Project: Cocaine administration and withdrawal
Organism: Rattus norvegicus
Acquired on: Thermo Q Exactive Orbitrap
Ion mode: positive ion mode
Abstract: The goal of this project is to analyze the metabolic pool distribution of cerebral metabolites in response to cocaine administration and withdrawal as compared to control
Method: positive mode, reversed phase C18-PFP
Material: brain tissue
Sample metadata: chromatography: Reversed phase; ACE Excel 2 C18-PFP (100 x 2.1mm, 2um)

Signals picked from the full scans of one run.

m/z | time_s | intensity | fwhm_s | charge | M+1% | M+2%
382.2 | 118 | 7.5e4 | 2 | 1 | 29 | -
463.8 | 118 | 5.3e4 | 2 | - | - | -
189.2 | 118 | 3.6e4 | 2 | - | - | -
212.1 | 119 | 1.1e5 | 2 | - | - | -
226.2 | 119 | 4.5e4 | 2 | - | - | -
263.9 | 119 | 3.6e4 | 2 | - | - | -
449.0 | 119 | 3.5e4 | 2 | 1 | 31 | -
298.1 | 119 | 2.8e4 | 3 | - | - | -
501.2 | 119 | 2.2e4 | 2 | - | - | -
219.1 | 119 | 3.8e4 | 3 | - | - | -
682.0 | 119 | 3.2e4 | 2 | 1 | 34 | -
281.2 | 119 | 2.5e4 | 2 | - | - | -
176.1 | 120 | 4.1e4 | 2 | - | - | -
327.3 | 120 | 3.7e4 | 2 | - | - | -
249.3 | 120 | 8.6e4 | 9 | - | - | -
532.2 | 120 | 6.9e4 | 2 | 1 | 38 | -
164.9 | 120 | 5.9e4 | 2 | - | - | -
155.2 | 120 | 3.8e4 | 20 | - | - | -
434.7 | 120 | 3.7e4 | 2 | - | - | -
666.9 | 120 | 3.6e4 | 2 | - | - | -
164.1 | 120 | 3.1e4 | 18 | - | - | -
348.2 | 120 | 2.9e4 | 2 | - | - | -
266.9 | 120 | 2.2e4 | 2 | - | - | -
260.1 | 120 | 2.2e4 | 2 | - | - | -
295.3 | 120 | 2.2e4 | 3 | - | - | -
92.5 | 121 | 2.9e4 | 4 | - | - | -
158.2 | 121 | 2.3e4 | 5 | - | - | -
242.1 | 122 | 6.5e4 | 2 | - | - | -
437.8 | 122 | 5.3e4 | 3 | - | - | -
492.1 | 122 | 5.1e4 | 2 | 1 | 31 | -
319.1 | 122 | 4.5e4 | 2 | 1 | 33 | -
593.2 | 122 | 2.5e4 | 4 | - | - | -
477.2 | 122 | 2.3e4 | 3 | - | - | -
334.2 | 122 | 2.2e4 | 3 | - | - | -
238.2 | 122 | 1.1e5 | 2 | - | - | -
237.2 | 122 | 4.6e4 | 2 | - | - | -
475.1 | 122 | 3.6e4 | 3 | 1 | 32 | -
382.0 | 123 | 1.1e5 | 2 | 1 | 24 | -
520.0 | 123 | 7.2e4 | 2 | - | - | -
184.1 | 123 | 5.1e4 | 3 | - | - | -
